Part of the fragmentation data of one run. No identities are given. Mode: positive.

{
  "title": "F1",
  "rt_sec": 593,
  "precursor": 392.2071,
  "masses": [167.9939, 168.0208, 169.0015, 169.9863, 177.1596, 181.9891, 195.9865, 199.9685, 204.9980, 207.1210, 209.1588, 227.1754, 279.1888, 310.3094, 312.3246, 313.3299, 374.1989, 378.0919, 392.2062],
  "heights": [103, 64, 16, 21, 12, 11, 11, 30, 12, 15, 14, 12, 15, 32, 508, 139, 79, 12, 999]
}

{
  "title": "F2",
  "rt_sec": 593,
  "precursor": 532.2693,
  "masses": [181.9451, 192.1732, 197.0986, 198.0995, 200.1396, 229.1911, 239.1401, 246.2330, 251.0480, 252.0507, 253.1586, 260.0276, 260.2089, 291.2419, 294.1516, 295.2043, 297.1383, 309.2139, 316.0797, 317.0898, 318.0930, 318.1846, 334.0117, 342.0980, 363.1676, 365.2867, 377.2322, 391.2012, 419.2281, 420.1445, 464.3769, 476.2063, 476.4011, 477.2067, 530.3663, 532.2684],
  "heights": [47, 48, 279, 87, 44, 55, 526, 50, 201, 65, 100, 112, 44, 83, 47, 143, 53, 47, 398, 87, 47, 44, 47, 58, 192, 116, 52, 59, 45, 80, 44, 589, 46, 197, 52, 999]
}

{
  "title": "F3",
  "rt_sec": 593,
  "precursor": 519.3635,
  "masses": [173.1317, 189.0482, 197.1320, 203.0815, 206.9972, 221.1377, 230.0050, 233.1193, 251.0454, 252.0392, 254.0530, 267.0636, 271.1991, 277.1068, 278.1099, 305.1852, 307.1086, 308.1201, 343.0222, 350.1158, 350.2892, 351.2903, 363.1718, 364.1698, 370.2472, 378.1862, 385.2636, 407.2338, 419.2277, 455.3333, 485.3402, 487.3015, 504.3324, 517.3741, 517.4417, 517.4987],
  "heights": [98, 118, 100, 111, 118, 128, 188, 79, 999, 126, 128, 115, 125, 91, 97, 90, 487, 130, 90, 107, 114, 111, 340, 173, 95, 130, 90, 292, 81, 101, 86, 94, 105, 98, 98, 319]
}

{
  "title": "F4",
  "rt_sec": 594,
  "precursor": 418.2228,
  "masses": [167.9929, 168.9933, 169.1023, 169.9948, 170.0118, 179.1779, 190.0291, 191.1076, 197.1321, 231.1915, 237.1653, 239.9742, 245.1496, 250.0506, 253.1921, 261.1830, 261.2478, 282.1614, 283.2616, 289.2897, 291.1470, 316.1732, 322.3246, 335.3050, 338.2442, 338.2855, 352.3448, 371.2926, 398.2821, 400.2160, 404.3136, 410.2087, 416.2512, 416.3219, 416.3920, 418.2231],
  "heights": [214, 27, 34, 33, 46, 29, 43, 40, 42, 33, 27, 35, 45, 32, 71, 24, 20, 21, 36, 21, 29, 36, 32, 12, 43, 31, 48, 29, 30, 18, 42, 19, 34, 18, 31, 999]
}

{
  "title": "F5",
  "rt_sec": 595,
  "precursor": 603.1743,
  "masses": [187.1248, 187.1517, 191.1397, 221.1102, 222.1153, 223.1297, 257.2216, 259.1264, 259.2408, 272.0347, 287.2385, 295.1970, 302.1794, 303.1830, 303.2257, 322.1350, 337.2318, 351.2643, 354.1151, 355.1140, 404.2132, 405.2137, 435.1938, 436.1907, 437.1967, 438.1997, 446.1826, 455.3375, 488.1084, 488.3122, 537.2359, 547.3041, 570.1815, 601.4290, 601.4714, 601.5307],
  "heights": [145, 204, 326, 443, 273, 147, 148, 253, 165, 126, 237, 207, 540, 170, 190, 490, 181, 204, 249, 926, 999, 471, 211, 246, 842, 213, 125, 135, 198, 145, 144, 141, 213, 157, 170, 174]
}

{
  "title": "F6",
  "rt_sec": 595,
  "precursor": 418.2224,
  "masses": [166.9872, 167.9946, 168.0556, 168.9925, 169.9968, 175.1478, 179.0742, 180.0666, 189.0898, 191.1075, 193.0782, 204.1291, 206.0141, 213.1592, 247.0478, 253.2008, 259.0250, 271.1537, 272.1452, 283.2637, 289.2929, 293.0019, 313.2866, 318.2762, 338.2438, 346.9921, 357.2397, 385.9953, 400.2103, 401.2149, 402.2053, 404.0410, 415.4099, 416.3460, 416.4177, 418.2227],
  "heights": [24, 237, 12, 8, 10, 10, 16, 9, 11, 9, 11, 12, 11, 17, 13, 10, 11, 12, 11, 42, 13, 10, 10, 10, 13, 9, 11, 11, 19, 14, 8, 9, 10, 10, 18, 999]
}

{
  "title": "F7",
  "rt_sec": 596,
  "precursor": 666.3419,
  "masses": [189.1299, 191.1438, 217.1618, 247.2087, 296.2123, 300.0494, 316.0800, 337.2153, 351.2677, 352.2718, 353.2705, 356.1126, 357.1149, 369.3117, 404.1164, 444.2921, 499.3519, 500.3595, 610.2759, 611.2780, 666.3424],
  "heights": [40, 24, 31, 45, 22, 37, 23, 51, 999, 248, 43, 175, 83, 68, 52, 28, 95, 46, 68, 30, 447]
}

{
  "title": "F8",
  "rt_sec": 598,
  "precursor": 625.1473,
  "masses": [187.1061, 225.0422, 231.1117, 251.0901, 253.0854, 262.1416, 263.1746, 265.1033, 293.1824, 306.1460, 307.1468, 308.1565, 309.1630, 323.1886, 330.0949, 334.1246, 346.0304, 347.0331, 348.1364, 349.1478, 350.1523, 371.3356, 373.0748, 381.1424, 400.0783, 402.0971, 403.1006, 404.0959, 455.9905, 458.1608, 459.1700, 460.1572, 622.0411, 622.3799, 622.4341, 623.4030],
  "heights": [26, 31, 27, 284, 26, 24, 24, 50, 24, 33, 140, 100, 72, 24, 28, 25, 136, 31, 36, 392, 58, 41, 34, 123, 31, 999, 241, 116, 32, 326, 172, 43, 39, 35, 24, 59]
}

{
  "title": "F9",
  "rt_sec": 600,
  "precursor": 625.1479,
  "masses": [187.1419, 189.1692, 251.0948, 257.0829, 258.2255, 265.1074, 285.2140, 301.2183, 315.2391, 317.2370, 320.1278, 322.1996, 322.2639, 323.1964, 324.0394, 325.2028, 327.2437, 334.1212, 346.0330, 349.1411, 351.2728, 353.1664, 366.3224, 367.1326, 402.0953, 416.0203, 458.1613, 459.1610, 459.3150, 527.3441, 541.0082, 606.4059, 618.4945, 622.0297, 623.4093, 625.1403],
  "heights": [113, 96, 114, 95, 130, 102, 128, 149, 90, 97, 109, 97, 102, 177, 94, 236, 100, 124, 178, 244, 91, 130, 126, 99, 999, 105, 240, 226, 91, 94, 97, 147, 113, 215, 712, 95]
}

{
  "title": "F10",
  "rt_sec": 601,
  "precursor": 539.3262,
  "masses": [168.0058, 191.1492, 200.9718, 213.1188, 233.1542, 233.2293, 238.2495, 261.1589, 266.0635, 281.2905, 282.2845, 283.2755, 296.1532, 299.3035, 301.2860, 309.0981, 315.0740, 332.1274, 354.3481, 371.3112, 372.1717, 372.2880, 373.2007, 374.1790, 375.1842, 392.2074, 425.2790, 437.2819, 453.2324, 454.2139, 500.2143, 503.3716, 536.5260, 536.5804, 537.2995, 539.3214],
  "heights": [51, 39, 67, 20, 35, 27, 27, 30, 72, 22, 104, 86, 35, 59, 55, 45, 27, 56, 36, 34, 22, 47, 32, 31, 39, 69, 30, 22, 35, 61, 31, 44, 25, 45, 29, 999]
}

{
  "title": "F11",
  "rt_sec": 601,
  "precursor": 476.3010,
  "masses": [167.9940, 168.0225, 168.9962, 169.9986, 170.9970, 179.9932, 180.0885, 180.9961, 226.2127, 228.0497, 239.1095, 251.0511, 252.0506, 256.2040, 269.1960, 307.1039, 308.2091, 308.2336, 312.2655, 313.0493, 349.2684, 361.1906, 363.1734, 396.0123, 396.4193, 408.3170, 458.3332, 462.2844, 473.2648, 474.2702, 474.4239, 476.3021],
  "heights": [289, 169, 181, 192, 108, 171, 96, 74, 87, 55, 96, 141, 169, 68, 149, 289, 60, 49, 166, 158, 93, 153, 99, 57, 97, 113, 128, 96, 75, 125, 100, 999]
}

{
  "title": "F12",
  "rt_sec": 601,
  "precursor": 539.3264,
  "masses": [155.1663, 183.1188, 201.0472, 213.1724, 237.1625, 247.2046, 257.2327, 264.2346, 265.0632, 267.0704, 281.2996, 282.2755, 283.1301, 285.0062, 291.0984, 291.2393, 292.1096, 299.3037, 306.2538, 309.1056, 311.1667, 311.2946, 326.3284, 349.1920, 370.3198, 373.1765, 393.2068, 400.2800, 453.2137, 484.3743, 485.3105, 521.3575, 536.3602, 537.3619, 537.3945, 539.3246],
  "heights": [39, 33, 37, 30, 35, 33, 33, 32, 31, 36, 57, 227, 28, 53, 196, 28, 34, 30, 37, 37, 34, 33, 40, 37, 28, 91, 44, 41, 47, 33, 34, 29, 63, 39, 57, 999]
}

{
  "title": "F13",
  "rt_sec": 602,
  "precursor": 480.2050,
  "masses": [166.9828, 173.1395, 175.1160, 182.2069, 195.1309, 195.1716, 197.0992, 197.9539, 199.9615, 202.0682, 203.0699, 210.0105, 219.2092, 221.1406, 239.1379, 240.1786, 242.2202, 245.1519, 251.1768, 255.2432, 267.2109, 269.8145, 279.2258, 280.1882, 295.2083, 310.3146, 368.2798, 383.2542, 396.3885, 396.4180, 397.4042, 397.4418, 427.3633, 477.2318, 477.3053, 480.2076],
  "heights": [104, 118, 107, 149, 117, 93, 138, 227, 145, 161, 97, 85, 96, 92, 93, 93, 106, 97, 92, 92, 181, 100, 110, 97, 554, 102, 104, 99, 92, 455, 92, 100, 109, 102, 88, 999]
}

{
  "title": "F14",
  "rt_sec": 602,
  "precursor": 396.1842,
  "masses": [165.9777, 166.9876, 167.0002, 189.0165, 197.1958, 199.9641, 200.9677, 209.1166, 231.1818, 240.1811, 249.1364, 285.2967, 301.2521, 311.8132, 312.3213, 313.3305, 336.2785, 348.2358, 394.3459],
  "heights": [47, 41, 37, 37, 26, 999, 112, 42, 31, 37, 41, 47, 28, 21, 28, 69, 50, 31, 932]
}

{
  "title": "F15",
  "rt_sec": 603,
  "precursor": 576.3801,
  "masses": [219.9912, 243.2186, 244.1738, 246.1436, 249.0488, 251.0516, 265.0613, 266.0769, 267.0685, 282.2777, 283.0723, 287.1190, 287.1703, 293.0822, 306.2772, 310.3094, 320.2311, 323.3172, 324.2878, 326.0787, 327.3384, 330.2432, 335.2478, 370.1910, 391.2029, 392.2058, 409.2084, 412.1769, 435.2578, 465.3001, 517.3442, 518.3560, 535.3434, 539.3402, 546.4258, 574.2469],
  "heights": [30, 37, 31, 46, 37, 70, 565, 96, 49, 40, 33, 28, 36, 36, 27, 46, 49, 55, 42, 31, 33, 55, 27, 35, 999, 257, 33, 52, 64, 38, 547, 110, 30, 27, 32, 31]
}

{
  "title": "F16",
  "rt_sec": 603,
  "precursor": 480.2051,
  "masses": [167.9930, 185.1369, 186.1467, 197.9486, 197.9928, 199.9764, 203.1405, 205.1036, 208.0645, 211.1540, 215.1117, 225.2325, 226.2141, 232.0844, 233.2291, 243.2195, 250.2220, 263.1780, 267.2098, 277.1985, 280.2649, 295.2050, 296.2154, 313.2142, 325.0915, 390.2613, 396.4132, 397.4202, 398.4128, 404.2750, 422.3063, 426.1962, 438.7503, 477.3081, 478.4994, 480.2083],
  "heights": [165, 197, 143, 588, 190, 110, 146, 149, 123, 152, 135, 113, 243, 123, 138, 106, 162, 135, 110, 191, 119, 262, 110, 164, 132, 109, 914, 195, 156, 106, 109, 119, 120, 165, 440, 999]
}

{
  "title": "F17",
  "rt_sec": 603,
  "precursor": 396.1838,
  "masses": [166.9847, 199.9657, 200.9720, 201.9624, 202.9699, 221.0111, 231.2027, 311.2094, 312.3185, 314.1980, 319.2269, 322.2467, 325.2417, 394.3076, 394.3483],
  "heights": [48, 999, 38, 152, 41, 42, 43, 31, 31, 23, 34, 27, 38, 67, 461]
}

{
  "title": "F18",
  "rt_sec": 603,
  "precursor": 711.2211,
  "masses": [191.0996, 204.1908, 281.1202, 289.1448, 313.2818, 323.1386, 326.1660, 331.1287, 337.1683, 340.0590, 354.0929, 355.2272, 355.3398, 363.1720, 364.1683, 379.2068, 380.2094, 431.1214, 432.1061, 471.2856, 488.1699, 488.2586, 489.1749, 490.1738, 504.3066, 523.4689, 544.2300, 545.2433, 546.2405, 550.3710, 612.3566, 627.4155, 655.5159, 708.5315, 709.1713, 711.2211],
  "heights": [58, 56, 57, 58, 66, 135, 75, 56, 95, 66, 54, 52, 76, 80, 102, 112, 112, 54, 535, 87, 999, 76, 385, 240, 56, 135, 461, 165, 240, 81, 56, 68, 52, 105, 70, 469]
}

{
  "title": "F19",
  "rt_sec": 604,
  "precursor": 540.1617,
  "masses": [172.0775, 207.0059, 211.0981, 216.1844, 221.0278, 229.0772, 233.1082, 266.0724, 280.2598, 281.2917, 282.2777, 282.9980, 283.1281, 283.2822, 284.1366, 291.0995, 292.1003, 293.0904, 296.2424, 297.1721, 310.1144, 341.2085, 342.2039, 343.0984, 366.1733, 371.2570, 373.1758, 374.1793, 375.1790, 391.2377, 439.2484, 459.3501, 462.2332, 486.2194, 494.2227, 538.4604],
  "heights": [32, 70, 27, 32, 28, 23, 48, 34, 25, 40, 216, 25, 35, 35, 27, 999, 189, 44, 44, 27, 24, 36, 30, 31, 24, 23, 676, 192, 59, 24, 28, 33, 29, 24, 35, 37]
}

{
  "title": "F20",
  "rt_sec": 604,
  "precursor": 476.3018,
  "masses": [167.9936, 169.9875, 172.1690, 175.1463, 180.9947, 197.9542, 231.0922, 239.2414, 251.0639, 309.0961, 309.2637, 340.0227, 351.1794, 391.1214, 394.1060, 396.4179, 396.4584, 397.4172, 420.1098, 430.3893, 473.3112, 476.3027],
  "heights": [461, 169, 107, 107, 139, 60, 96, 128, 133, 125, 62, 62, 84, 58, 87, 999, 80, 172, 77, 131, 106, 556]
}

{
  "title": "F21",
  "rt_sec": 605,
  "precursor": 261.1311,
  "masses": [170.0877, 184.0991, 185.1059, 188.1143, 202.1442, 209.0257, 216.1732, 228.9041, 261.1324],
  "heights": [118, 92, 155, 106, 95, 154, 98, 85, 999]
}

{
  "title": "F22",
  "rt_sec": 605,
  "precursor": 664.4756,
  "masses": [175.1481, 192.0788, 193.1253, 217.1465, 224.1343, 227.2055, 234.1390, 241.2081, 247.2068, 257.2260, 295.2063, 296.2145, 300.0576, 301.9337, 303.2311, 355.2968, 370.1308, 371.1370, 381.2411, 412.1683, 436.2682, 440.2204, 453.2260, 492.3352, 495.2798, 499.2737, 509.3575, 550.3640, 551.3773, 552.3538, 553.3490, 610.2830, 661.5011, 661.5420, 662.4933, 664.4802],
  "heights": [115, 95, 114, 80, 81, 94, 81, 83, 103, 196, 386, 96, 105, 89, 86, 87, 260, 88, 102, 145, 78, 90, 81, 101, 221, 93, 78, 268, 79, 471, 245, 110, 125, 108, 319, 999]
}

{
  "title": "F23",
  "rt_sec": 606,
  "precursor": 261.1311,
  "masses": [184.1218, 185.0387, 206.0806, 232.8688, 261.1300],
  "heights": [61, 143, 75, 101, 999]
}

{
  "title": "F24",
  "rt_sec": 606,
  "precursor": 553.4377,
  "masses": [187.1466, 191.0082, 191.1438, 191.1857, 192.1483, 198.1364, 203.1790, 217.0641, 224.0551, 231.1431, 233.0933, 261.2167, 263.1939, 268.2732, 273.1301, 280.2668, 285.0089, 300.0665, 321.0039, 325.1517, 353.0877, 355.0709, 360.0822, 384.2924, 385.0802, 385.3374, 407.2551, 417.3156, 438.4537, 467.2277, 517.2365, 537.3289, 550.6313, 551.5039, 551.6418, 553.4443],
  "heights": [31, 37, 999, 28, 53, 36, 36, 32, 25, 36, 26, 30, 25, 31, 22, 27, 39, 23, 23, 26, 39, 46, 39, 26, 28, 30, 23, 25, 35, 26, 27, 25, 76, 28, 38, 36]
}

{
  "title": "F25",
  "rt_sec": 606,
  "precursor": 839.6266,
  "masses": [175.1315, 215.1591, 218.1968, 233.1754, 234.1752, 261.7100, 273.1821, 273.2072, 291.2115, 337.1605, 350.2686, 367.2728, 374.2104, 389.2448, 407.3023, 429.2751, 445.2740, 465.3321, 466.3481, 505.3219, 541.3996, 545.3784, 563.3799, 563.4933, 564.3759, 599.4454, 616.4699, 621.4109, 622.4149, 672.4893, 674.5109, 679.4677, 737.5099, 760.3827, 777.5664, 823.0569],
  "heights": [207, 449, 176, 999, 203, 178, 336, 393, 205, 246, 250, 259, 181, 286, 234, 219, 183, 221, 180, 302, 230, 203, 361, 223, 205, 295, 198, 534, 264, 212, 172, 273, 271, 199, 216, 237]
}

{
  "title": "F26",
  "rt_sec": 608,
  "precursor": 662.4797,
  "masses": [173.1298, 175.1500, 185.0409, 187.1460, 193.1265, 194.1308, 201.1684, 202.1644, 204.1185, 205.1221, 205.1535, 207.1384, 236.1604, 241.1968, 257.2272, 257.2762, 258.2324, 262.1385, 268.2674, 301.1494, 303.2333, 336.2285, 372.2524, 380.2025, 382.2870, 492.3555, 495.2559, 496.2600, 523.4617, 548.3812, 549.4014, 552.3616, 553.3583, 584.3475, 605.4241, 614.3375],
  "heights": [55, 93, 52, 51, 124, 52, 85, 51, 50, 67, 49, 81, 60, 60, 999, 49, 200, 60, 60, 47, 751, 64, 63, 63, 63, 55, 65, 48, 65, 72, 56, 149, 134, 54, 66, 54]
}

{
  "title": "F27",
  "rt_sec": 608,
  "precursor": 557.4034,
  "masses": [179.0556, 187.1488, 191.1413, 192.1435, 193.1017, 197.0836, 201.1670, 206.1174, 215.0836, 221.0998, 226.1019, 231.1738, 247.2055, 259.0768, 268.2626, 310.2381, 315.1438, 351.2377, 352.2390, 355.1048, 372.2108, 393.2747, 427.2687, 428.2738, 445.2828, 446.2758, 473.3215, 477.0918, 483.3407, 484.3286, 501.3411, 502.3437, 503.3409, 504.3517, 555.4102, 557.4018],
  "heights": [45, 90, 240, 116, 69, 44, 50, 47, 46, 74, 53, 227, 230, 65, 57, 43, 60, 388, 58, 72, 42, 70, 178, 83, 150, 56, 45, 49, 91, 84, 999, 375, 72, 56, 105, 341]
}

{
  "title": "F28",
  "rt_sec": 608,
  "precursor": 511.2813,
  "masses": [181.1010, 224.2566, 225.2174, 226.0570, 232.0997, 232.2115, 233.1116, 234.1147, 244.2238, 251.2365, 255.1191, 258.0370, 280.1119, 283.0912, 284.0881, 285.0917, 297.0529, 319.7967, 340.0829, 342.2836, 356.2204, 363.1567, 365.1705, 366.1892, 367.1934, 385.0821, 397.1643, 432.1389, 446.0856, 451.1621, 451.3586, 453.4245, 509.2617, 509.3250, 509.3615],
  "heights": [66, 29, 76, 44, 75, 60, 999, 100, 48, 69, 54, 64, 64, 187, 24, 36, 68, 62, 92, 50, 95, 131, 352, 195, 145, 60, 41, 47, 38, 65, 60, 29, 51, 137, 137]
}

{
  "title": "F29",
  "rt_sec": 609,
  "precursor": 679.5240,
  "masses": [212.1442, 279.1348, 297.2851, 313.2646, 335.1932, 336.2013, 348.1674, 350.2188, 351.2971, 352.2885, 353.2077, 362.3625, 364.1272, 369.3084, 370.3226, 391.2627, 392.2553, 404.0753, 409.2703, 437.3406, 449.1217, 465.3316, 468.1531, 484.3411, 486.1631, 514.1476, 515.1479, 516.1445, 521.3917, 535.4704, 563.5165, 567.4030, 595.4730, 596.4630, 677.4416, 679.5298],
  "heights": [138, 377, 144, 150, 782, 327, 224, 260, 459, 208, 312, 145, 153, 413, 134, 999, 248, 284, 236, 323, 135, 515, 311, 200, 157, 979, 232, 177, 213, 193, 196, 244, 304, 215, 141, 390]
}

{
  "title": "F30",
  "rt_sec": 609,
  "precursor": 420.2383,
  "masses": [167.9917, 168.0154, 168.9987, 170.0219, 170.9962, 200.1529, 220.0262, 231.2144, 249.0688, 261.1397, 283.1892, 335.2378, 338.1717, 340.2784, 386.2576, 417.4176, 418.2281, 418.3069, 420.2420],
  "heights": [629, 152, 77, 158, 126, 115, 122, 124, 122, 90, 164, 145, 86, 98, 114, 172, 152, 112, 999]
}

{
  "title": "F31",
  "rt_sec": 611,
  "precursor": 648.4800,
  "masses": [188.1113, 190.1205, 193.1190, 201.1637, 217.1253, 227.1290, 240.1367, 241.1956, 245.1190, 257.2267, 261.1877, 285.2266, 286.1446, 287.1504, 288.1480, 303.2346, 304.1547, 304.2383, 309.1975, 322.1675, 332.2242, 333.2896, 350.1604, 352.2783, 360.2130, 369.3035, 378.2257, 379.2302, 406.2239, 435.2836, 462.2901, 469.3458, 488.1828, 490.3566, 536.3600, 646.2538],
  "heights": [80, 88, 196, 55, 67, 83, 96, 117, 166, 539, 87, 55, 334, 96, 67, 251, 227, 130, 99, 129, 114, 121, 135, 154, 66, 73, 678, 106, 270, 56, 76, 79, 62, 86, 68, 999]
}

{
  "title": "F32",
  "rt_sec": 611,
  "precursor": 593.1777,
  "masses": [204.1477, 231.1783, 314.0672, 315.0698, 356.1156, 357.1149, 370.1318, 426.1922, 427.1968, 428.1926, 429.2372],
  "heights": [21, 36, 66, 38, 74, 33, 56, 999, 299, 136, 31]
}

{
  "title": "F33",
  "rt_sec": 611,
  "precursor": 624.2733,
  "masses": [173.1341, 206.0985, 235.1121, 257.2344, 258.2324, 275.2394, 285.2278, 302.2211, 303.2258, 304.2326, 323.2027, 326.2700, 326.9413, 341.2786, 345.1588, 355.0627, 361.1451, 362.1432, 380.0504, 417.2079, 418.2107, 457.1277, 461.1148, 512.1445, 513.1535, 514.1404, 559.4525, 568.2075, 569.2137, 569.3027, 570.1984, 621.3277, 621.4188, 621.4666, 622.0302, 624.2717],
  "heights": [74, 65, 68, 157, 195, 79, 74, 70, 174, 98, 68, 72, 86, 69, 104, 136, 314, 162, 114, 319, 69, 68, 79, 291, 154, 66, 125, 999, 119, 88, 90, 76, 99, 73, 197, 879]
}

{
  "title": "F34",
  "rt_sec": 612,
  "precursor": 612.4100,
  "masses": [176.1636, 177.0909, 193.1217, 195.0660, 195.1387, 199.1465, 213.0745, 221.0414, 227.1763, 241.0741, 242.2018, 263.1793, 269.2340, 273.2138, 285.0147, 297.1536, 299.0561, 301.2026, 305.1978, 309.1817, 309.3070, 310.1832, 353.2766, 375.4050, 442.2339, 443.3167, 480.1374, 487.3257, 546.4670, 548.8533, 577.4659, 588.3863, 608.4680, 609.4240, 610.4278, 612.4090],
  "heights": [21, 15, 31, 41, 22, 17, 19, 41, 19, 45, 15, 17, 17, 15, 20, 29, 23, 26, 22, 144, 15, 49, 17, 20, 33, 18, 21, 15, 21, 16, 19, 17, 23, 65, 30, 999]
}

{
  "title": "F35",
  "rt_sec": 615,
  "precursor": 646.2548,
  "masses": [190.1241, 193.0507, 193.1198, 201.0934, 212.0572, 215.0536, 218.1291, 227.1092, 245.1178, 246.1116, 257.2262, 285.1902, 286.1460, 287.1436, 287.2256, 291.1277, 303.2367, 304.1523, 322.1661, 343.1293, 350.1619, 360.2159, 374.2742, 378.2234, 406.2263, 434.2899, 435.2886, 462.2788, 475.1968, 490.3596, 535.3495, 547.3076, 587.3979, 644.5513, 644.5839, 646.2532],
  "heights": [44, 27, 20, 16, 24, 16, 19, 20, 16, 21, 16, 17, 68, 16, 16, 15, 14, 72, 31, 16, 19, 16, 17, 30, 20, 39, 16, 16, 18, 27, 15, 15, 22, 21, 15, 999]
}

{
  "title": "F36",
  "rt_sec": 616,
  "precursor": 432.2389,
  "masses": [167.9953, 168.9968, 169.9885, 170.0933, 209.0162, 216.1091, 219.1368, 261.1510, 262.1287, 267.2309, 270.2336, 278.1476, 279.2231, 306.0999, 315.0657, 318.0186, 320.1092, 320.2980, 348.0443, 348.1528, 350.1422, 362.1468, 371.2439, 376.3492, 386.3741, 414.2388, 415.0255, 415.2187, 429.7639, 430.2418, 430.4541, 432.2402],
  "heights": [191, 35, 58, 23, 19, 17, 26, 36, 23, 19, 29, 23, 31, 22, 18, 27, 26, 19, 19, 22, 51, 29, 29, 49, 17, 28, 36, 28, 21, 30, 19, 999]
}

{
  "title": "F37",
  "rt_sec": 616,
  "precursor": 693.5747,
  "masses": [199.9995, 212.9652, 263.2310, 264.1357, 290.2229, 359.3000, 360.3037, 362.3377, 377.3183, 378.3161, 379.2980, 381.3172, 395.3260, 396.3130, 397.3333, 413.3446, 426.1790, 487.3043, 539.4023, 550.4805, 551.4922, 575.5036, 575.5598, 576.5044, 577.5120, 580.1594, 580.5482, 598.4896, 633.4304, 672.5330, 690.5231, 690.6617, 691.1377, 691.4622, 691.5266, 693.5760],
  "heights": [112, 113, 227, 111, 119, 155, 111, 167, 999, 217, 184, 109, 664, 113, 111, 165, 113, 123, 129, 153, 185, 215, 124, 149, 187, 111, 109, 169, 185, 129, 183, 133, 108, 164, 160, 511]
}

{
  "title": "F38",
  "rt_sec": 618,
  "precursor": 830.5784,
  "masses": [178.0742, 231.2125, 242.1591, 255.1642, 277.1120, 295.1108, 305.2537, 306.1732, 332.1549, 334.1640, 336.1708, 350.1590, 352.1810, 353.1789, 369.1970, 375.1442, 382.1258, 398.3360, 423.3740, 521.4702, 527.2833, 551.5033, 561.2995, 572.3143, 712.5433, 718.4415, 723.4894, 736.8746, 758.5566, 770.5595, 771.5602, 771.6046, 772.5607, 827.6499, 828.5530, 830.5767],
  "heights": [28, 29, 28, 30, 26, 58, 32, 31, 28, 82, 47, 36, 76, 39, 31, 35, 26, 28, 47, 28, 34, 26, 28, 33, 32, 48, 36, 32, 30, 152, 82, 45, 30, 96, 172, 999]
}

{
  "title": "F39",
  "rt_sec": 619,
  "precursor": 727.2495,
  "masses": [220.1314, 231.1721, 239.0880, 248.1311, 290.1380, 294.1309, 295.1348, 312.1388, 330.1005, 356.1099, 357.1195, 391.2809, 448.1332, 504.2041, 560.2626, 561.2653, 562.2607, 563.2625, 589.5179, 590.5143],
  "heights": [44, 46, 21, 24, 21, 116, 21, 21, 41, 112, 24, 26, 24, 53, 999, 346, 93, 20, 122, 27]
}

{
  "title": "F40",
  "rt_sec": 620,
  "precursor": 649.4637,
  "masses": [185.0833, 189.1741, 190.1167, 191.1415, 213.0730, 214.0777, 229.0793, 238.2202, 251.1456, 254.1483, 304.1478, 334.3134, 350.1570, 351.3007, 352.2882, 354.2920, 369.3093, 372.1400, 388.3337, 407.2299, 425.2147, 477.3151, 483.2801, 484.2399, 517.5095, 535.3182, 537.3455, 538.3430, 588.4406, 589.4336, 590.4486, 646.2538, 647.2621, 647.4465, 647.5670, 649.4645],
  "heights": [19, 18, 21, 29, 93, 46, 33, 18, 20, 19, 30, 29, 17, 99, 52, 17, 113, 17, 21, 18, 41, 45, 18, 18, 30, 109, 110, 106, 23, 33, 26, 19, 22, 309, 23, 999]
}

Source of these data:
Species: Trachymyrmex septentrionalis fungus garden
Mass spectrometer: maXis
Study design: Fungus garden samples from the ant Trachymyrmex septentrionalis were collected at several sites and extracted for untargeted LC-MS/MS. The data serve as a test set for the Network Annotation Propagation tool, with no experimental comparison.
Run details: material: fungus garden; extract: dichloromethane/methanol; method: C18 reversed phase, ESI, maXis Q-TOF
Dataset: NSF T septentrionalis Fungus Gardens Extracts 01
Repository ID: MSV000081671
